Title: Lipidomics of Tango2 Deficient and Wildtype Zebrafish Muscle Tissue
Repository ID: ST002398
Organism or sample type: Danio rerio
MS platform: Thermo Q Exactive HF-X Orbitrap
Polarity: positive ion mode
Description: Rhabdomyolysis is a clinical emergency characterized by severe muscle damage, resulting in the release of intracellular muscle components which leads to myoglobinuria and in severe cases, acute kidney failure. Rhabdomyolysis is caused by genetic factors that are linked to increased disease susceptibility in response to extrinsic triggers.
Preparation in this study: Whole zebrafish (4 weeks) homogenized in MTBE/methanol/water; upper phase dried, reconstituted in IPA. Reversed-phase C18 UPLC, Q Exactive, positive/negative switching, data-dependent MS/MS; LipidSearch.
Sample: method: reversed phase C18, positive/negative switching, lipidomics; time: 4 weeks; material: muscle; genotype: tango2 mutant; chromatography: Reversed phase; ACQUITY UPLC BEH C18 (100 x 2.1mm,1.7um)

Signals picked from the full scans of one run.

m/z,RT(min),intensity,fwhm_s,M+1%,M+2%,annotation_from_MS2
732.5902,10.82,7.7e7,6,46,-,
573.4883,10.82,7.5e7,6,43,-,
786.6015,10.84,6.7e9,9,50,14,PC 36:2; C44H84NO8P [M+H]+
1572.1963,10.84,3.0e8,9,94,47,
617.5144,10.84,1.9e8,8,46,10,
634.5410,10.84,1.7e8,8,47,12,
335.2581,10.84,1.5e8,8,23,2,
599.5039,10.84,1.5e8,8,41,10,
339.2895,10.84,1.1e8,8,23,-,C21H39O3+
808.5837,10.84,8.3e7,9,47,-,
794.5692,10.89,1.2e8,8,50,-,
653.5507,10.89,8.7e7,8,54,11,
748.5857,10.91,2.0e9,7,46,12,PC 33:0; C41H82NO8P [M+H]+
820.6222,10.91,1.0e9,6,52,16,PC O-40:6; C48H86NO7P [M+H]+
768.5545,10.91,6.1e8,6,48,15,
627.5351,10.91,3.8e8,6,47,11,
718.5386,10.91,2.3e8,8,42,12,
577.5195,10.91,2.2e8,8,42,9,C37H69O4+
1534.1818,10.91,1.1e8,11,94,44,
1560.1978,10.91,9.4e7,9,92,44,
1512.1017,10.91,7.6e7,6,97,49,
744.5544,10.93,3.7e8,15,46,14,
603.5352,10.93,2.9e8,15,-,-,C39H71O4+
1522.1825,10.93,1.8e8,6,91,47,
862.6327,10.93,1.2e8,10,58,-,C50H88NO8P [M+H]+
1594.2180,10.93,6.2e7,6,88,55,
774.6015,10.95,5.8e9,15,48,13,
1548.1968,10.95,3.1e8,6,95,46,
796.6225,10.95,1.2e8,7,52,14,
808.6225,10.95,6.7e7,12,-,-,
809.6570,10.97,1.2e8,6,61,14,
990.6958,10.99,9.2e8,6,69,25,
836.6169,10.99,7.5e8,6,52,27,
812.6171,11.01,7.3e8,7,51,-,C46H87NO8P+
776.5594,11.03,1.1e9,6,51,-,
806.5697,11.03,1.2e8,7,47,-,C46H81NO8P+
635.5405,11.03,1.1e8,6,49,13,
769.6231,11.03,8.1e7,6,44,-,C44H86N2O6P+
1553.1140,11.03,7.8e7,6,59,20,
1520.1000,11.03,7.1e7,5,100,-,
604.5385,11.05,1.4e8,16,-,-,
824.6160,11.05,6.5e7,6,53,-,C47H87NO8P+
744.5906,11.07,3.4e8,6,47,-,
778.5751,11.14,3.7e8,6,53,14,C45H81NO7P+
888.6483,11.14,2.0e8,6,58,26,
637.5560,11.14,1.4e8,6,44,10,
720.5907,11.16,8.1e8,6,44,10,
796.6222,11.16,2.9e8,6,47,14,
822.6374,11.16,1.5e8,6,52,11,PC O-40:5; C48H88NO7P [M+H]+
745.6234,11.16,7.1e7,8,-,-,SM 37:1;O2; C42H85N2O6P [M+H]+
746.6067,11.18,2.9e9,8,47,11,
794.5701,11.18,6.0e8,6,48,30,
772.6215,11.18,3.8e8,14,51,-,PC O-36:2; C44H86NO7P [M+H]+
862.6330,11.18,3.6e8,6,56,26,PC 42:6; C50H88NO8P [M+H]+
653.5509,11.18,3.3e8,8,45,14,
770.5701,11.20,2.0e8,8,49,-,C43H81NO8P+
800.6171,11.22,5.1e8,9,51,15,C45H87NO8P+
629.5510,11.22,7.7e7,8,47,11,
752.5600,11.26,1.9e8,6,48,13,
771.6390,11.26,7.4e7,8,-,-,
732.5551,11.26,7.4e7,17,51,-,C40H79NO8P+
782.5693,11.26,6.8e7,10,47,-,C42H82NNaO8P+
591.5353,11.28,6.7e7,9,42,10,C38H71O4+
856.6439,11.31,1.6e8,6,56,16,
702.5442,11.31,1.2e8,8,42,12,C39H77NO7P+
758.6072,11.31,8.3e7,6,44,-,C43H85NO7P+
992.7111,11.35,1.4e8,5,68,23,C60H98NO8P [M+H]+
575.5040,11.35,8.0e7,11,38,-,
814.6328,11.37,1.0e9,8,53,15,PC 38:2; C46H88NO8P [M+H]+
810.5990,11.37,1.1e8,13,50,-,
601.5195,11.37,8.5e7,8,41,-,C39H69O4+
734.6064,11.37,7.1e7,8,48,12,C41H84NO7P [M+H]+
337.2738,11.37,7.1e7,8,24,-,C21H37O3+
820.5855,11.37,6.2e7,6,59,-,C47H83NO8P+
762.6013,11.39,2.8e9,6,47,12,PC 34:0; C42H84NO8P [M+H]+
760.6227,11.39,2.0e8,6,51,-,C43H87NO7P+
1524.1965,11.39,9.5e7,6,91,46,
784.5858,11.39,6.9e7,20,46,-,
1550.2120,11.41,5.5e8,6,95,49,
822.6380,11.41,9.7e7,9,50,-,
1602.2408,11.41,9.1e7,9,104,54,
788.6172,11.43,1.0e10,9,50,14,C44H87NO8P+
1576.2279,11.43,1.1e9,6,95,51,
785.6541,11.46,2.5e8,9,53,15,C45H90N2O6P+
385.2739,11.48,1.5e8,6,26,-,
814.5957,11.50,3.1e8,6,49,14,
992.7115,11.50,2.9e8,6,67,24,C60H98NO8P [M+H]+
840.6487,11.50,2.5e8,8,51,15,
759.6384,11.52,1.1e9,6,42,-,SM 38:1;O2; C43H87N2O6P [M+H]+
811.6697,11.52,5.6e8,6,53,15,C47H92N2O6P+
673.5771,11.52,1.8e8,6,46,13,C43H77O5+
778.5756,11.52,1.3e8,6,53,-,C45H81NO7P+
548.5407,11.54,9.1e7,6,39,-,Cer 36:1;O2; C36H71NO3 [M+H-H2O]+
890.6641,11.54,8.0e7,6,58,-,C52H93NO8P+
1018.7279,11.58,6.0e9,6,69,24,
1040.7092,11.58,9.0e7,6,65,26,
636.5569,11.58,9.0e7,6,53,-,DG 36:3; C39H70O5 [M+NH4]+
619.5301,11.58,8.0e7,8,42,11,C39H70O5 [M+H]+
601.5197,11.58,7.7e7,8,50,-,C39H69O4+
335.2582,11.58,6.2e7,8,22,-,C21H35O3+
570.5478,11.60,1.4e8,6,38,10,
346.3334,11.60,8.8e7,6,24,-,
627.5355,11.60,7.0e7,6,47,-,C39H72NaO4+
605.5510,11.63,6.3e8,6,43,10,
746.5704,11.63,6.1e8,8,45,14,
776.6171,11.63,4.3e8,8,46,12,PC 35:0; C43H86NO8P [M+H]+
1492.1338,11.63,8.8e7,5,89,44,
864.6482,11.63,6.4e7,8,51,-,PC 42:5; C50H90NO8P [M+H]+
799.6693,11.65,2.4e8,13,52,14,C46H92N2O6P+
866.6641,11.65,1.4e8,14,54,18,
823.6700,11.67,5.6e8,6,52,16,
686.5726,11.67,1.9e8,6,48,12,C43H76NO5+
669.5461,11.67,1.4e8,6,50,14,C43H73O5+
341.3053,11.67,1.3e8,10,25,3,C21H41O3+
385.2741,11.69,9.8e7,8,27,-,
691.5278,11.69,9.1e7,6,49,12,
773.6551,11.71,7.5e8,7,48,12,C44H89N2O6P [M+H]+
828.6489,11.71,7.7e7,16,50,24,C47H91NO8P+
797.6544,11.73,2.9e8,7,49,-,C46H90N2O6P+
565.5674,11.73,9.6e7,9,38,8,
831.6960,11.73,7.6e7,7,53,15,
802.6332,11.75,6.1e8,9,50,15,PC 37:1; C45H88NO8P [M+H]+
772.6228,11.75,1.5e8,7,-,-,
761.6547,11.75,1.2e8,8,49,13,SM 38:0;O2; C43H89N2O6P [M+H]+
916.6804,11.78,1.8e8,7,59,-,C54H94NO8P [M+H]+
689.5717,11.82,7.3e7,7,49,12,
748.6221,11.84,1.4e8,7,45,11,
890.6646,11.84,1.2e8,7,60,-,C52H93NO8P+
774.6393,11.86,2.0e9,7,46,12,PC O-36:1; C44H88NO7P [M+H]+
798.6012,11.86,2.1e8,7,51,16,
662.5726,11.91,1.5e8,5,43,10,C41H76NO5+
645.5459,11.91,1.3e8,7,46,11,C41H72O5 [M+H]+
667.5280,11.91,1.1e8,7,43,11,
341.3054,11.91,1.0e8,7,24,-,
339.2897,11.95,3.0e8,8,23,-,C21H39O3+
577.5198,11.95,3.0e8,8,41,9,
603.5354,11.95,2.2e8,9,43,-,
313.2739,11.95,1.4e8,8,21,-,C19H37O3+
617.5123,11.95,1.1e8,8,39,9,
612.5570,11.95,8.9e7,8,42,9,DG 34:1; C37H70O5 [M+NH4]+
638.5727,11.95,8.9e7,9,46,11,C39H76NO5+
643.5280,11.95,8.1e7,9,48,-,C39H72O5 [M+Na]+
730.5753,11.98,2.7e8,7,44,12,C41H81NO7P+
842.6642,12.02,7.9e8,8,53,15,C48H92NO8P [M+H]+
832.6457,12.02,9.9e7,7,63,20,
816.6487,12.04,1.3e9,8,52,15,PC 38:1; C46H90NO8P [M+H]+
790.6325,12.04,6.0e8,7,49,13,
811.6699,12.04,1.6e8,7,54,-,SM 42:3;O2; C47H91N2O6P [M+H]+
1020.7427,12.06,1.1e9,7,69,24,C62H103NO8P+
813.6852,12.09,3.3e9,7,53,15,SM 42:2;O2; C47H93N2O6P [M+H]+
868.6796,12.09,6.3e8,8,55,16,C50H94NO8P [M+H]+
835.6665,12.09,1.4e8,7,54,16,C47H93N2NaO6P+
670.6345,12.09,8.5e7,12,46,10,C41H83NO5 [M+H]+
819.6945,12.09,7.1e7,8,54,18,
839.7008,12.13,8.4e7,6,56,14,C49H95N2O6P [M+H]+
1046.7584,12.15,3.3e8,6,71,27,
894.6949,12.15,1.4e8,12,60,19,C52H96NO8P [M+H]+
385.2739,12.15,8.6e7,6,29,-,C25H37O3+
787.6696,12.17,2.0e9,6,50,13,
858.6614,12.17,3.8e8,6,62,19,TG 52:11; C55H84O6 [M+NH4]+
782.6518,12.17,8.8e7,6,55,-,HexCer 40:2;O2; C46H87NO8 [M+H]+
809.6505,12.17,8.3e7,6,50,-,
576.5720,12.19,2.8e8,8,43,9,
892.6794,12.21,7.5e7,8,58,-,C52H95NO8P+
792.6724,12.24,1.3e8,7,60,18,
832.6654,12.24,9.4e7,7,49,-,
827.7009,12.28,2.5e8,12,54,15,
856.6800,12.30,1.3e8,8,52,11,C49H94NO8P [M+H]+
766.6565,12.30,8.7e7,7,50,15,C46H89NO8 [M+H-H2O]+
815.7009,12.32,2.5e8,6,52,14,SM 42:1;O2; C47H95N2O6P [M+H]+
647.5616,12.32,1.8e8,7,46,-,
479.1515,12.32,6.6e7,147,-,-,
825.6856,12.35,1.8e8,5,54,-,C48H94N2O6P+
830.6645,12.35,1.5e8,12,50,-,PC 39:1; C47H92NO8P [M+H]+
834.6619,12.35,1.3e8,17,62,34,
946.7260,12.35,1.0e8,6,59,20,
804.6487,12.35,8.6e7,6,50,71,
684.6505,12.37,1.1e8,7,46,10,
666.6398,12.37,8.3e7,7,47,11,C42H84NO4+
884.6764,12.37,7.5e7,8,63,22,
590.5877,12.39,1.8e8,7,44,10,C39H76NO2+
789.6850,12.39,1.3e8,7,49,13,SM 40:0;O2; C45H93N2O6P [M+H]+
918.6953,12.41,8.9e7,7,60,-,PC 46:6; C54H96NO8P [M+H]+
801.6857,12.46,9.2e8,7,51,13,
691.5878,12.46,6.4e7,5,51,13,C43H79O6+
860.6775,12.52,9.3e8,8,62,19,C55H90NO6+
595.4726,12.52,2.0e8,5,42,11,C39H63O4+
565.4257,12.52,1.0e8,7,42,-,
865.6326,12.52,1.0e8,8,60,20,
843.6506,12.52,8.6e7,8,-,-,
886.6929,12.55,1.2e9,7,64,21,TG 54:11; C57H88O6 [M+NH4]+
593.4570,12.55,1.8e8,7,43,-,
869.6662,12.55,1.2e8,7,-,-,
891.6480,12.55,1.1e8,7,58,16,
870.6960,12.57,1.6e9,7,56,17,C50H96NO8P [M+H]+
605.5510,12.57,9.0e7,9,46,10,C39H74O5 [M+H-H2O]+
1048.7743,12.59,1.3e8,7,68,25,C64H106NO8P [M+H]+
818.6644,12.61,2.3e8,7,51,20,PC 38:0; C46H92NO8P [M+H]+
844.6804,12.64,1.1e9,7,54,15,
896.7114,12.64,2.1e8,8,58,18,
874.6934,12.64,1.1e8,7,60,28,C56H92NO6+
841.7169,12.66,2.8e8,7,54,16,SM 44:2;O2; C49H97N2O6P [M+H]+
698.6664,12.66,7.7e7,7,46,12,C43H87NO5 [M+H]+
922.7254,12.68,6.5e7,8,59,16,C54H101NO8P+
815.7010,12.72,1.3e9,7,53,16,SM 42:1;O2; C47H95N2O6P [M+H]+
912.7089,12.72,5.7e8,7,65,22,C59H94NO6+
630.6190,12.72,4.6e8,7,48,11,Cer 42:2;O2; C42H81NO3 [M+H-H2O]+
810.6840,12.72,1.7e8,5,52,-,HexCer 42:2;O2; C48H91NO8 [M+H]+
648.6293,12.72,1.0e8,7,43,-,Cer 42:2;O2; C42H81NO3 [M+H]+
264.2687,12.72,9.1e7,9,20,-,
850.6761,12.72,7.1e7,8,57,19,
862.6929,12.75,9.3e8,8,61,20,
567.4413,12.75,1.4e8,8,42,-,C37H59O4+
867.6483,12.75,8.8e7,9,58,-,
846.6702,12.75,7.1e7,8,-,-,
604.6032,12.79,2.6e8,5,43,10,Cer 40:1;O2; C40H79NO3 [M+H-H2O]+
884.7109,12.83,8.0e7,8,54,-,
888.7085,12.86,3.9e9,7,63,21,TG 54:10; C57H90O6 [M+NH4]+
593.4569,12.86,4.7e8,7,43,-,C39H61O4+
871.6819,12.86,4.7e8,7,62,21,
893.6634,12.86,2.1e8,8,61,22,
794.6874,12.86,1.2e8,7,55,18,C48H93NO8 [M+H-H2O]+
909.6377,12.86,1.0e8,8,64,24,
810.6608,12.86,7.8e7,11,58,-,C51H88NO6+
836.6769,12.88,3.3e8,17,56,-,TG 50:8; C53H86O6 [M+NH4]+
858.6956,12.88,1.3e8,11,52,-,PC 41:1; C49H96NO8P [M+H]+
938.7242,12.90,2.2e8,7,69,25,C61H92O6 [M+NH4]+
269.2265,12.95,7.7e7,7,21,-,
817.7160,12.95,7.0e7,7,52,-,SM 42:0;O2; C47H97N2O6P [M+H]+
876.7082,12.97,2.2e8,15,60,-,TG 53:9; C56H90O6 [M+NH4]+
829.7163,12.99,1.3e8,12,57,17,
824.6761,13.01,2.0e8,8,62,-,TG 49:7; C52H86O6 [M+NH4]+
914.7240,13.04,1.4e9,8,65,22,
897.6970,13.04,1.3e8,10,-,-,
619.4724,13.04,1.2e8,8,46,-,
919.6791,13.04,1.1e8,8,62,21,C59H92NaO6+
812.6765,13.06,1.9e8,12,59,-,TG 48:6; C51H86O6 [M+NH4]+
964.7395,13.06,1.2e8,7,68,-,
618.6187,13.06,1.1e8,7,44,11,
898.7277,13.08,4.3e8,5,60,16,PC 44:2; C52H100NO8P [M+H]+
850.6926,13.08,2.1e8,16,58,-,C54H88O6 [M+NH4]+
567.4413,13.11,7.8e7,15,-,-,C37H59O4+
872.7111,13.13,1.1e9,7,-,-,
569.4569,13.13,1.5e8,12,41,-,
846.6964,13.13,1.2e8,5,-,-,
890.7242,13.17,5.4e9,11,62,21,
595.4724,13.17,1.3e9,8,43,-,C39H63O4+
874.7015,13.17,4.5e8,9,30,-,
895.6791,13.17,2.3e8,11,62,-,
911.6529,13.17,9.1e7,12,59,27,
940.7396,13.22,3.3e8,12,65,-,TG 58:12; C61H94O6 [M+NH4]+
826.6926,13.22,2.3e8,12,53,-,C52H92NO6+
593.4569,13.24,2.3e8,12,43,-,C39H61O4+
843.7326,13.24,1.2e8,7,52,17,SM 44:1;O2; C49H99N2O6P [M+H]+
990.7559,13.24,9.4e7,8,64,-,C65H96O6 [M+NH4]+
902.7237,13.24,6.8e7,20,74,24,C58H96NO6+
800.6771,13.24,6.1e7,11,54,-,TG 47:5; C50H86O6 [M+NH4]+
621.4882,13.29,1.4e8,8,46,-,
899.7130,13.29,1.3e8,13,66,21,
632.6345,13.31,2.7e8,5,45,11,Cer 42:1;O2; C42H83NO3 [M+H-H2O]+
852.7084,13.33,1.0e9,7,61,19,TG 51:7; C54H90O6 [M+NH4]+
835.6819,13.33,1.2e8,7,63,-,
557.4568,13.33,9.3e7,9,37,-,C36H61O4+
559.4727,13.33,8.3e7,7,43,-,
864.7083,13.38,2.4e9,8,60,-,
838.6927,13.38,1.4e9,7,58,-,
599.5037,13.38,4.9e8,7,41,10,
573.4881,13.38,3.5e8,7,38,8,
565.4255,13.38,2.4e8,7,39,-,C35H58NaO4+
847.6816,13.38,1.9e8,8,59,-,
869.6636,13.38,1.2e8,8,62,-,
821.6659,13.38,1.1e8,7,63,-,
543.4411,13.38,9.4e7,9,39,-,C35H59O4+
886.7269,13.38,8.2e7,11,53,-,C51H101NO8P+
843.6483,13.38,6.5e7,8,61,-,
916.7397,13.40,1.3e9,15,67,-,
921.6943,13.40,7.0e7,15,65,-,
878.7238,13.44,6.5e8,13,65,-,
966.7554,13.44,2.6e8,5,69,-,C63H96O6 [M+NH4]+
814.6926,13.44,2.5e8,15,61,-,TG 48:5; C51H88O6 [M+NH4]+
861.6973,13.44,6.8e7,15,-,-,
840.7081,13.47,1.4e9,13,58,19,TG 50:6; C53H90O6 [M+NH4]+
571.4725,13.47,6.7e8,8,41,-,C37H63O4+
545.4569,13.47,2.4e8,9,38,-,
823.6819,13.47,1.6e8,12,61,19,
845.6633,13.47,6.2e7,12,73,-,
866.7239,13.49,3.4e9,11,61,-,C55H92O6 [M+NH4]+
849.6973,13.49,4.0e8,11,65,-,C55H92O6 [M+H]+
871.6791,13.49,1.6e8,9,59,-,
595.4725,13.51,6.2e8,13,43,-,C39H63O4+
597.4881,13.53,8.5e8,9,43,-,C39H65O4+
926.7609,13.53,6.5e7,7,59,-,PC 46:2; C54H104NO8P [M+H]+
942.7553,13.55,4.0e8,9,66,-,C61H100NO6+
567.4411,13.55,2.2e8,7,42,-,C37H59O4+
802.6929,13.55,6.5e7,22,50,-,TG 47:4; C50H88O6 [M+NH4]+
559.4725,13.60,2.8e8,7,37,-,C36H63O4+
900.7435,13.60,2.3e8,5,73,-,C52H102NO8P [M+H]+
828.7085,13.60,2.2e8,19,60,-,TG 49:5; C52H90O6 [M+NH4]+
904.7399,13.60,1.8e8,15,62,-,TG 55:9; C58H94O6 [M+NH4]+
992.7715,13.60,1.4e8,7,75,39,TG 62:14; C65H98O6 [M+NH4]+
854.7241,13.62,1.3e9,13,59,19,C54H96NO6+
837.6976,13.62,1.6e8,12,70,-,C54H93O6+
892.7398,13.64,5.3e9,15,64,21,TG 54:8; C57H94O6 [M+NH4]+
875.7129,13.64,6.2e8,15,63,19,
897.6947,13.64,1.9e8,15,59,-,
593.4569,13.67,5.1e8,8,41,-,
585.4883,13.71,1.9e8,9,48,-,C38H65O4+
863.7131,13.71,1.6e8,11,-,-,
880.7399,13.78,1.2e9,11,65,20,TG 53:7; C56H94O6 [M+NH4]+
816.7084,13.78,5.4e8,9,58,17,
790.6929,13.78,1.3e8,8,61,18,TG 46:3; C49H88O6 [M+NH4]+
521.4570,13.78,6.3e7,8,43,-,C33H61O4+
918.7556,13.80,2.7e9,8,66,22,
901.7283,13.80,2.3e8,8,68,23,
619.4726,13.80,1.7e8,7,45,-,
623.5039,13.80,1.1e8,11,45,-,
946.7600,13.80,1.1e8,5,35,-,
545.4571,13.80,1.1e8,11,41,-,
923.7110,13.80,1.0e8,7,66,-,
587.5040,13.80,8.0e7,8,40,-,
968.7719,13.82,1.5e8,8,68,-,C63H102NO6+
547.4728,13.82,1.4e8,9,36,-,
825.6978,13.82,1.1e8,11,69,21,C53H93O6+
930.7552,13.82,6.7e7,13,67,-,C60H100NO6+
842.7240,13.85,1.2e9,11,61,20,TG 50:5; C53H92O6 [M+NH4]+
942.7557,13.85,2.4e8,7,-,-,C61H96O6 [M+NH4]+
873.6946,13.85,8.2e7,19,65,-,
569.4569,13.87,1.4e8,8,35,-,
899.7110,13.89,1.3e8,20,75,-,
804.7084,13.89,8.5e7,15,57,-,TG 47:3; C50H90O6 [M+NH4]+
894.7555,13.91,7.1e9,11,62,21,
599.5039,13.91,1.3e9,9,43,-,
877.7288,13.91,8.6e8,11,70,21,
868.7399,13.93,4.5e9,13,62,20,TG 52:6; C55H94O6 [M+NH4]+
595.4726,13.93,9.2e8,9,46,-,C39H63O4+
851.7131,13.93,5.5e8,12,55,18,
944.7710,13.93,4.0e8,12,70,-,TG 58:10; C61H98O6 [M+NH4]+
863.6914,13.98,1.9e8,7,62,-,
994.7864,13.98,7.3e7,8,68,-,C65H104NO6+
906.7553,14.00,2.3e8,12,70,-,C58H96O6 [M+NH4]+
903.7439,14.00,1.9e8,13,61,-,
968.7715,14.00,1.6e8,7,67,-,
881.7313,14.00,8.8e7,5,-,-,
621.4883,14.02,1.5e8,13,43,-,
970.7860,14.02,1.1e8,15,-,-,C63H104NO6+
625.5196,14.02,1.0e8,13,45,-,
585.4882,14.05,1.1e8,12,42,-,C38H65O4+
882.7557,14.07,1.9e9,11,62,21,C56H100NO6+
856.7398,14.07,1.4e9,12,61,19,TG 51:5; C54H94O6 [M+NH4]+
587.5039,14.07,3.2e8,9,41,-,C38H67O4+
865.7296,14.07,2.3e8,9,78,-,
839.7134,14.07,1.3e8,12,62,23,C54H94O6 [M+H]+
561.4884,14.07,1.2e8,13,41,-,C36H65O4+
583.4725,14.07,9.1e7,8,39,-,C36H64NaO4+
887.7106,14.07,7.5e7,9,60,-,
830.7240,14.09,5.2e8,13,55,-,C52H92O6 [M+NH4]+
932.7713,14.09,1.7e8,8,66,-,C60H98O6 [M+NH4]+
557.4569,14.09,1.3e8,9,38,-,C36H61O4+
920.7709,14.11,1.8e9,13,67,22,
908.7712,14.11,3.3e8,20,65,21,TG 55:7; C58H98O6 [M+NH4]+
593.4571,14.11,7.3e7,7,42,-,
792.7086,14.11,7.0e7,8,64,15,TG 46:2; C49H90O6 [M+NH4]+
925.7255,14.11,6.2e7,12,63,-,
577.5195,14.14,9.5e7,5,38,8,
971.7906,14.14,8.4e7,13,84,-,
547.4729,14.16,1.1e8,9,37,-,
875.7110,14.18,9.6e7,16,60,-,
849.6946,14.18,6.2e7,9,57,-,C53H94NaO6+
844.7397,14.20,2.8e9,8,58,18,TG 50:4; C53H94O6 [M+NH4]+
818.7240,14.20,5.9e8,12,56,17,
571.4726,14.20,5.9e8,8,41,-,C35H64NaO4+
549.4883,14.20,3.5e8,8,38,-,C35H65O4+
545.4570,14.20,2.3e8,9,40,-,
827.7132,14.20,2.1e8,8,63,23,
523.4726,14.20,7.7e7,11,30,-,
896.7711,14.25,5.8e9,13,63,20,TG 54:6; C57H98O6 [M+NH4]+
870.7555,14.25,4.7e9,12,61,19,TG 52:5; C55H96O6 [M+NH4]+
597.4882,14.25,9.0e8,8,41,-,
879.7443,14.25,6.4e8,12,63,20,C57H98O6 [M+H]+
853.7287,14.25,4.9e8,11,61,20,
575.5039,14.25,4.8e8,12,42,-,
901.7261,14.25,9.2e7,19,58,-,C57H98NaO6+
946.7867,14.27,4.1e8,11,71,-,
841.7289,14.31,1.9e8,12,67,-,
905.7592,14.31,1.6e8,8,64,-,
627.5352,14.31,9.0e7,8,50,-,
624.5073,14.31,7.5e7,8,-,-,
858.7556,14.34,2.4e9,13,58,18,C54H100NO6+
832.7398,14.34,1.3e9,8,57,18,TG 49:3; C52H94O6 [M+NH4]+
559.4726,14.34,4.0e8,11,40,-,C36H63O4+
563.5039,14.34,2.9e8,13,39,9,C36H67O4+
537.4883,14.34,1.7e8,8,37,8,
815.7132,14.34,7.9e7,8,59,21,C52H95O6+
595.4726,14.36,1.7e8,8,43,-,
867.7446,14.40,1.8e8,11,-,-,C56H99O6+
561.4884,14.40,6.9e7,15,41,-,
884.7711,14.43,2.1e9,11,63,20,
585.4882,14.43,3.1e8,9,47,-,C38H66O5 [M+H-H2O]+
948.8021,14.43,2.5e8,24,-,-,
589.5196,14.43,2.2e8,9,40,18,C38H69O4+
